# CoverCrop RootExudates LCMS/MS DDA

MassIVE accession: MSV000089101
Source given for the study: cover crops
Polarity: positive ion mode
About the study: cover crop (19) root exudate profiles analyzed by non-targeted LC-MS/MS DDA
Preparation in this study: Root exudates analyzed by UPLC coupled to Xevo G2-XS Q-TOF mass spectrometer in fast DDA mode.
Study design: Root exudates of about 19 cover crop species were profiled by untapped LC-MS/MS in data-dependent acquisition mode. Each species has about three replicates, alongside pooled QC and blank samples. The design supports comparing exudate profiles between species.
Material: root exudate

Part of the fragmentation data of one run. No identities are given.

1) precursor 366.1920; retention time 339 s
Main peaks (> 25 %): 100.1104; 109.1114; 112.1108; 112.1167; 121.0686; 123.1207; 124.0240; 125.0244; 128.0982; 132.1047; 193.0865; 219.1117; 221.0603; 221.1116; 221.2126; 227.0933; 235.1349; 255.0360; 262.1521; 274.1948; 275.2050; 278.1494; 279.1594; 286.1891; 290.2132; 291.2184; 293.1009; 307.1001; 307.1476; 321.1657; 325.1283; 348.2153; 348.2304; 349.2006; 349.2156; 366.1968

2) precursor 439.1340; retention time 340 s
Main peaks (> 25 %): 149.0241; 189.0549; 207.0657
Other peaks (≤ 25 %): 71.0129; 99.0048; 111.0520; 114.0938; 121.0324; 129.0550; 133.0242; 150.0288; 157.0477; 166.1334; 195.0669; 208.0618; 208.0755; 209.1218; 209.1366; 211.0658; 233.0938; 236.2236; 247.0989; 265.1023; 265.1200; 265.2446; 266.1103; 277.0622; 277.0756; 302.6732; 327.1613; 340.0861; 355.1569; 358.1977; 359.2351; 363.1116; 439.1349

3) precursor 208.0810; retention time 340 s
Main peaks (> 25 %): 84.9576; 84.9631; 165.0717; 193.0882
Other peaks (≤ 25 %): 151.0575; 152.0636; 166.0741; 167.0756; 191.0685; 191.0797; 192.0713; 192.0825; 194.0915; 194.1055; 206.0985

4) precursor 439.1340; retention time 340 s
Main peaks (> 25 %): 149.0236; 189.0561; 207.0662
Other peaks (≤ 25 %): 100.1135; 112.1118; 114.0941; 115.0384; 121.0228; 128.0688; 129.0547; 150.0301; 157.0473; 167.0336; 167.0437; 174.0780; 190.0371; 195.0619; 196.1709; 208.0567; 208.0693; 209.0835; 237.0855; 247.0935; 247.1061; 265.1028; 266.1031; 267.1247; 277.0725; 277.0854; 335.1127; 337.2868; 358.1378; 374.1746; 382.2257; 421.2171; 428.3158

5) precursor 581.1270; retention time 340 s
Main peaks (> 25 %): 315.0862
Other peaks (≤ 25 %): 116.1133; 127.0382; 140.0341; 144.1003; 215.1493; 231.1679; 231.1829; 267.0871; 270.1288; 288.1370; 288.1467; 289.1512; 307.1578; 315.0497; 316.0657; 316.0895; 329.2159; 351.1330; 438.1122; 439.3310; 448.2111; 453.3510; 489.3521; 519.2833; 536.3358; 537.3156; 537.3340; 540.6914; 563.2704; 563.3162; 563.5673; 564.2321; 564.3295; 571.9225

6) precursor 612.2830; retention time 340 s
Main peaks (> 25 %): 144.1037; 270.1334; 376.2347; 524.2150; 525.2139
Other peaks (≤ 25 %): 84.0805; 84.0857; 97.0269; 97.0326; 121.0500; 126.0907; 186.1068; 219.0672; 227.1357; 237.0757; 252.1197; 252.1278; 270.1475; 288.1359; 288.1506; 288.1635; 289.1536; 306.1651; 312.1455; 344.0892; 377.2450; 442.1111; 462.2721; 485.2653; 488.2173; 506.2113; 506.3036; 507.2066; 530.0919; 569.3900; 596.9207

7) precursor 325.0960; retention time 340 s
Main peaks (> 25 %): 83.0850; 91.0565; 95.0856; 105.0704; 112.0426; 112.1120; 114.0535; 116.0010; 116.0284; 117.0696; 119.0893; 139.9614; 141.0187; 141.0647; 150.1298; 161.1064; 162.0701; 163.0500; 164.1486; 167.0356; 167.9949; 189.0672; 220.0847; 223.1025; 226.1871; 242.1569; 243.1810; 251.0828; 251.1252; 264.1908; 266.1212; 279.1409; 285.0764; 295.1377; 297.1105; 307.1983

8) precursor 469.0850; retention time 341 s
Main peaks (> 25 %): 237.0756
Other peaks (≤ 25 %): 149.0201; 149.0276; 193.0500; 194.0568; 215.1203; 215.1278; 238.0809; 303.1876; 321.0963; 322.0989; 322.1090; 388.2295

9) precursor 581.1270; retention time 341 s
Main peaks (> 25 %): 315.0862; 315.0991
Other peaks (≤ 25 %): 70.0642; 106.0419; 109.0265; 122.0255; 140.0346; 145.0851; 192.0967; 227.1734; 250.1956; 266.0587; 270.1445; 286.1397; 286.9260; 288.1446; 289.1548; 290.1386; 297.0658; 315.0490; 316.0943; 365.1828; 383.0316; 412.3189; 473.3625; 521.2274; 522.3269; 528.6432; 537.3315; 561.2298

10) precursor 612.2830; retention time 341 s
Main peaks (> 25 %): 144.1032; 270.1283; 270.1382; 288.1402; 524.2092; 525.2249
Other peaks (≤ 25 %): 84.0824; 85.0865; 97.0272; 141.0298; 184.0730; 207.0647; 219.0661; 240.2119; 253.1253; 269.0947; 271.1315; 271.1424; 288.1530; 330.1573; 376.2418; 377.2360; 415.7252; 418.2574; 447.2924; 448.5290; 475.2036; 491.2387; 506.2113; 507.2033; 524.2347; 525.1982; 529.3485; 538.2683; 558.2227; 595.3130

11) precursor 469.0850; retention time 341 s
Main peaks (> 25 %): 193.0503; 237.0752
Other peaks (≤ 25 %): 149.0216; 194.0536; 215.1316; 233.0451; 238.0788; 259.0546; 277.0779; 321.0970

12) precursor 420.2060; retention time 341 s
Main peaks (> 25 %): 112.1096; 149.0229; 189.0549; 207.0669; 247.0932; 277.0758; 420.2019
Other peaks (≤ 25 %): 112.1144; 127.0332; 133.0276; 157.0471; 162.1235; 171.0084; 185.0807; 207.0748; 215.0956; 219.0732; 219.1067; 246.1605; 256.1208; 257.1619; 259.1861; 260.2178; 262.1756; 265.1067; 270.1575; 278.1672; 293.1794; 297.1138; 333.0894; 341.1151; 358.1755; 363.1116; 363.1717; 384.2311

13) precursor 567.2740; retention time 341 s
Main peaks (> 25 %): 206.0964; 224.0935; 234.0978; 265.1077; 267.7309; 267.8839; 318.0587; 327.6979; 329.1926; 347.1763; 354.2042; 385.1941; 387.2188; 402.2735; 420.2052; 442.4166; 487.1121; 494.2577; 497.7057; 498.1558; 513.3374; 528.2167; 532.7429; 538.2931; 538.7885; 538.8095; 546.2730; 549.2894; 549.3772; 550.3534; 551.3126

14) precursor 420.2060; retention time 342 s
Main peaks (> 25 %): 112.1149; 149.0245; 189.0575; 207.0666; 247.1049; 277.0776
Other peaks (≤ 25 %): 107.0531; 113.1196; 129.0612; 133.0269; 133.0382; 137.0744; 149.0126; 157.0489; 158.0570; 168.1117; 171.1558; 228.1511; 229.0437; 247.1983; 257.1173; 262.2128; 278.0892; 283.2148; 286.2324; 293.1039; 335.1104; 338.1617; 338.2067; 338.2380; 357.2208; 358.1161; 359.2240; 362.1756; 368.9373; 403.2278

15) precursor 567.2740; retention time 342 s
Main peaks (> 25 %): 89.0659; 112.1199; 115.0885; 119.0537; 120.0756; 167.0655; 184.0744; 193.0518; 193.1300; 205.1253; 206.1271; 227.1712; 227.1840; 241.1367; 246.1432; 253.1355; 263.2035; 265.1133; 269.2147; 289.1852; 292.0698; 308.0567; 316.6801; 338.1243; 376.6624; 380.1267; 411.1590; 414.2003; 484.6975; 486.0704; 489.2592; 496.1781; 526.0418; 532.2316; 549.2443; 561.7435

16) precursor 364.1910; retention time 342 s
Main peaks (> 25 %): 165.0295; 165.0401; 182.0559; 183.0460; 200.0627; 282.1432
Other peaks (≤ 25 %): 78.0122; 109.1016; 112.1172; 131.1395; 149.0269; 166.0338; 168.1045; 182.0672; 183.0365; 200.0737; 201.0682; 223.1143; 239.1588; 246.1163; 251.0944; 264.1335; 265.1308; 265.2274; 279.1592; 282.1556; 283.1547; 283.1897; 319.1595; 323.0950; 324.1282; 329.1882; 346.1748; 347.1890; 348.1253; 348.1522

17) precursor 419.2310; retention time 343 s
Main peaks (> 25 %): 67.0609; 112.1138; 149.0300; 156.1467; 157.1050; 188.1176; 193.0574; 193.1559; 194.1239; 207.0659; 207.0790; 217.0503; 320.2231; 337.2126; 376.1957

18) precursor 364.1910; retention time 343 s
Main peaks (> 25 %): 165.0292; 182.0568; 183.0411
Other peaks (≤ 25 %): 112.1142; 114.0991; 121.0316; 126.1285; 139.0491; 149.0216; 149.1164; 159.0847; 164.0465; 166.0339; 166.1233; 183.0540; 184.0390; 200.0633; 200.8541; 207.1020; 222.0874; 243.1441; 250.1021; 264.1346; 265.1337; 266.1425; 270.0808; 279.1294; 281.1357; 282.1433; 282.1519; 282.1651; 283.1759; 290.1949; 305.1115; 346.2578; 364.1882

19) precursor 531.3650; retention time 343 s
Main peaks (> 25 %): 84.0824; 154.1034; 207.0733; 228.0563; 233.1531; 247.0943; 249.1110; 259.1335; 267.0858; 281.0589; 288.1800; 293.1004; 293.1100; 293.1414; 297.1124; 323.2458; 339.1214; 343.1761; 347.2208; 384.9267; 430.1732; 440.6628; 464.2921; 470.0660; 471.1933; 476.2424; 490.2187; 501.2193; 513.2921; 514.2905; 515.2352; 515.2560

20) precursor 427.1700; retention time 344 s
Main peaks (> 25 %): 82.0305; 103.0758; 112.1119; 114.0933; 137.0613; 150.0868; 168.0719; 168.1860; 170.1291; 175.0377; 182.1664; 184.0793; 211.0919; 234.1083; 234.1191; 240.0622; 264.0625; 267.1304; 276.2763; 277.1359; 280.2343; 296.2516; 299.2094; 311.3072; 324.2403; 327.1595; 345.1616; 345.1915; 346.1958; 368.3012; 382.1053; 383.0961; 387.1843; 391.2033; 409.1708; 410.1633

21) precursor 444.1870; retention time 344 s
Main peaks (> 25 %): 234.1135; 401.2073
Other peaks (≤ 25 %): 112.1084; 121.0409; 133.0952; 135.0471; 135.0833; 158.0800; 158.0938; 161.0993; 173.0945; 173.1044; 179.1139; 207.1906; 210.1540; 235.1175; 257.1981; 281.0473; 282.0464; 282.0611; 283.0585; 290.1251; 295.0743; 329.0776; 383.2256; 387.2016; 400.1946; 402.2035; 402.2144; 426.2032; 426.2419; 427.1633; 427.2068; 427.2327; 427.2930; 428.2030

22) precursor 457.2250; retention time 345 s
Main peaks (> 25 %): 101.0628; 103.0738; 103.0808; 112.1103; 115.0988; 120.0843; 133.0855; 142.1337; 147.1029; 149.1308; 189.0656; 201.1020; 207.0632; 207.0744; 237.1434; 241.0805; 241.0922; 242.0744; 253.0135; 277.0798; 287.0996; 287.1187; 293.0945; 330.1712; 337.1064; 367.1040; 371.1494; 381.0515; 397.1219; 397.1346; 417.7132; 439.1625; 440.1717
Other peaks (≤ 25 %): 117.0889; 239.1128; 271.7061

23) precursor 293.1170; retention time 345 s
Main peaks (> 25 %): 194.0414; 194.0521
Other peaks (≤ 25 %): 81.0707; 83.0909; 91.0561; 93.0694; 95.0536; 103.0563; 119.0820; 120.0878; 121.1008; 123.1255; 128.0657; 137.0297; 149.0231; 149.1285; 152.9690; 153.1314; 159.1161; 168.0813; 169.0730; 178.0886; 186.1465; 190.1157; 210.9911; 211.0666; 211.0895; 217.1372; 219.1427; 240.1400; 248.1197; 248.2522; 257.1953; 265.1097; 276.1721; 280.7072

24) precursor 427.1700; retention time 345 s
Main peaks (> 25 %): 79.0586; 101.0603; 102.0673; 107.0813; 112.1122; 135.1214; 137.0575; 137.1365; 149.0581; 168.1349; 182.0867; 183.0793; 202.1023; 210.1483; 211.0959; 227.1324; 234.1127; 234.1212; 243.1503; 243.8593; 245.1182; 261.1786; 265.1066; 267.0884; 298.1211; 300.1656; 316.1958; 323.1659; 328.1836; 346.1780; 353.1451; 382.1108; 385.2614; 387.2054; 409.2462; 410.2199

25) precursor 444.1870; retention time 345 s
Main peaks (> 25 %): 234.1132; 401.2073
Other peaks (≤ 25 %): 112.0783; 114.0897; 114.0966; 135.0781; 136.0890; 149.0221; 158.0829; 159.0803; 161.0959; 161.1040; 173.0975; 174.0979; 184.0789; 191.1314; 229.0529; 235.1093; 235.1224; 281.0520; 282.0500; 282.0589; 283.0560; 290.2271; 305.1591; 306.1638; 310.2003; 316.2070; 388.0967; 401.2252; 402.2108; 404.3083; 426.1744; 427.2086; 427.2288; 435.1561

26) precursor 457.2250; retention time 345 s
Main peaks (> 25 %): 89.0596; 98.0638; 103.0757; 103.0859; 108.0971; 114.0877; 120.0825; 142.0732; 147.1023; 171.0790; 179.0382; 201.1308; 205.1478; 214.1066; 223.1588; 228.1579; 230.1344; 230.1587; 237.1230; 239.1743; 251.1583; 258.0563; 298.0599; 306.1212; 334.1063; 340.1742; 355.9080; 375.1934; 376.1938; 381.0541; 381.1287; 394.2087; 417.1632; 425.0850; 440.2672; 441.2850

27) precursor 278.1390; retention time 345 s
Main peaks (> 25 %): 162.0913; 201.0465
Other peaks (≤ 25 %): 91.0589; 96.0826; 97.0467; 98.0979; 117.0667; 119.0855; 133.0252; 134.0936; 134.0988; 136.1124; 146.0918; 146.1021; 147.0487; 159.0995; 161.1034; 161.1114; 164.1134; 173.0514; 179.1194; 180.1048; 197.1274; 199.1918; 226.1645; 233.2028; 243.1831; 261.1978

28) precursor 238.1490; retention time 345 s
Main peaks (> 25 %): 83.0891; 91.0533; 93.0691; 110.0968; 111.0826; 138.0902
Other peaks (≤ 25 %): 67.0579; 69.0672; 69.0760; 77.0458; 81.0764; 83.0819; 86.0958; 86.1013; 91.0597; 93.0752; 94.0736; 95.0890; 100.1106; 100.1163; 111.0907; 111.1007; 119.0857; 121.0593; 121.0688; 128.1040; 128.1128; 129.1161; 139.0757; 181.0737; 182.1136; 208.1220; 209.1180; 222.1275; 223.1240; 223.1430

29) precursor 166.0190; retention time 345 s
Main peaks (> 25 %): 65.0394; 77.0387; 84.9602; 121.0308; 149.0254
Other peaks (≤ 25 %): 75.0257; 78.0435; 79.0543; 79.0653; 80.0499; 80.0566; 83.0161; 93.0355; 94.0354; 103.0167; 103.0218; 105.0260; 105.0352; 105.0397; 107.0466; 120.0754; 122.0401; 139.0523; 140.0461; 141.0667; 147.1371; 148.0404; 149.0175; 151.0950

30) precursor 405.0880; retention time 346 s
Main peaks (> 25 %): 207.0653; 265.1074
Other peaks (≤ 25 %): 112.1131; 136.1106; 141.0339; 149.0265; 159.1067; 163.0923; 166.1260; 185.1367; 187.0831; 189.0553; 193.1347; 208.0611; 213.0353; 213.0997; 219.9760; 223.0805; 242.1053; 243.2020; 266.1016; 266.1135; 287.1038; 296.2319; 305.1024; 306.0925; 306.2079; 323.1795; 324.1248; 325.0310; 330.1315; 348.2104; 368.2263; 378.1819; 387.2005; 388.2371

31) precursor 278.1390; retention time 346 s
Main peaks (> 25 %): 162.0925; 201.0471; 243.1853; 261.1969
Other peaks (≤ 25 %): 67.0600; 83.0624; 93.0712; 94.0710; 95.0877; 97.0391; 98.0966; 100.1130; 117.0747; 134.0964; 136.1133; 146.0966; 146.1064; 148.1158; 149.0302; 150.0967; 152.0690; 152.1081; 161.1076; 161.1160; 164.1046; 164.1145; 173.0505; 179.1177; 197.1254; 197.1673; 203.1639; 223.1141; 226.1607; 233.1981; 260.1532; 261.2266

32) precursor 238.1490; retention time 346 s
Main peaks (> 25 %): 83.0863; 91.0532; 93.0692; 110.0960; 111.0794; 111.0878; 138.0915
Other peaks (≤ 25 %): 55.0553; 69.0672; 69.0714; 77.0384; 79.0584; 81.0671; 81.0749; 85.1019; 94.0765; 95.0773; 95.0832; 95.0905; 98.1035; 100.1122; 121.0694; 122.0752; 128.1068; 139.0772; 139.0861; 139.0983; 155.0804; 170.1025; 195.1047; 196.1108; 209.1246; 210.1859; 222.1279; 222.1452; 223.1374

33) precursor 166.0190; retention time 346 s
Main peaks (> 25 %): 65.0399; 84.9593; 121.0283; 149.0248
Other peaks (≤ 25 %): 77.0356; 77.0400; 77.0490; 78.0434; 79.0547; 79.0617; 83.0646; 84.9666; 92.0481; 93.0368; 103.0196; 105.0314; 105.0372; 107.0644; 107.0887; 109.0340; 109.0487; 109.0551; 110.0569; 122.0273; 123.0392; 124.0861; 125.0887; 140.0459; 150.0313

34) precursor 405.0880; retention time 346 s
Main peaks (> 25 %): 207.0658; 265.1098
Other peaks (≤ 25 %): 111.0525; 112.1138; 119.0795; 149.0214; 149.0355; 150.0259; 189.0545; 192.1349; 193.0534; 194.0791; 195.0777; 208.0665; 208.1361; 222.1515; 227.1856; 245.0592; 266.1058; 266.1215; 277.1263; 277.1680; 279.1545; 306.1907; 306.2091; 323.1165; 323.1837; 324.1847; 324.2190; 347.0789; 359.2726; 364.0980; 364.2282; 365.2151; 369.1415; 388.7298

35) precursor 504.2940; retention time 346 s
Main peaks (> 25 %): 84.0812; 144.1002; 270.1331; 288.1443
Other peaks (≤ 25 %): 69.0713; 84.0889; 109.0289; 111.1190; 124.0781; 124.0850; 126.0915; 127.0395; 134.0455; 142.0920; 144.1084; 145.0476; 145.1062; 156.1051; 169.0541; 187.0627; 216.1304; 246.1372; 252.1223; 271.1426; 289.1422; 289.1555; 306.1476; 306.1629; 342.1532; 360.1565; 360.1761; 376.2031; 416.2662; 416.2833; 417.2692; 486.2758

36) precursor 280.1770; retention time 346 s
Main peaks (> 25 %): 162.0938; 163.0943; 202.0515; 244.1889; 262.1971
Other peaks (≤ 25 %): 83.0911; 98.0956; 132.0959; 134.0937; 134.1024; 135.1006; 136.1137; 137.1099; 137.1185; 147.1078; 152.1186; 157.0815; 161.1089; 162.0822; 162.1026; 164.0027; 179.1718; 180.1248; 199.1184; 199.1280; 199.1357; 201.0491; 205.1104; 220.1815; 227.1627; 234.1826; 234.2033; 245.1719; 252.1885; 263.2064; 280.1729

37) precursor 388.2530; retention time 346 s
Main peaks (> 25 %): 132.0815; 132.0928; 214.1599; 228.1382; 229.1634; 230.0975; 243.1779; 256.1383; 288.2040; 289.1987; 306.1926; 306.2095; 307.2019; 388.2509
Other peaks (≤ 25 %): 105.0391; 110.0710; 159.1202; 159.1273; 186.1317; 197.0820; 202.1668; 211.1506; 212.0887; 214.1505; 215.1711; 228.1507; 246.1824; 256.1272; 256.1527; 271.1739; 280.2222; 290.1126; 306.1682; 307.0912; 307.1089; 307.2155

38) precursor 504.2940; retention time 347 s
Main peaks (> 25 %): 144.1021; 288.1449
Other peaks (≤ 25 %): 84.0797; 84.0865; 85.0896; 111.1172; 124.0783; 126.0870; 127.0398; 127.0949; 145.0482; 145.1035; 152.1123; 154.1272; 187.0587; 187.0675; 205.0739; 216.1384; 217.1333; 246.1325; 252.1183; 260.0842; 270.1333; 271.1356; 289.1507; 306.1613; 333.2141; 342.1575; 360.1629; 400.8282; 416.2493; 416.2644; 416.2884; 417.2706; 460.2812; 486.3007

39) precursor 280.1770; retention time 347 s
Main peaks (> 25 %): 162.0924; 163.0937; 202.0515; 262.1997
Other peaks (≤ 25 %): 55.0561; 95.0044; 119.0900; 120.0861; 122.1019; 135.0988; 137.1108; 137.1169; 146.1080; 147.0537; 147.1002; 147.1095; 157.1069; 162.1092; 172.1304; 180.1053; 180.1242; 198.1351; 199.1255; 201.0393; 201.0471; 203.0616; 206.1152; 227.1602; 234.2019; 234.2149; 238.1415; 244.1844; 244.1945; 244.2008; 262.2144; 263.2100

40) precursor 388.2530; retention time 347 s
Main peaks (> 25 %): 105.0374; 118.0635; 132.0788; 214.1623; 228.1400; 229.1570; 243.1773; 245.1334; 256.1354; 291.1408; 306.1642; 306.2051; 307.2007; 388.2488
Other peaks (≤ 25 %): 112.1099; 146.0592; 147.1232; 156.0873; 159.1280; 207.1806; 215.1687; 229.1252; 242.1170; 243.0733; 271.1660; 271.1920; 288.1935; 289.2016; 301.1710; 306.1267; 307.1038; 307.1504; 307.2178; 309.1987; 347.2036; 353.2813
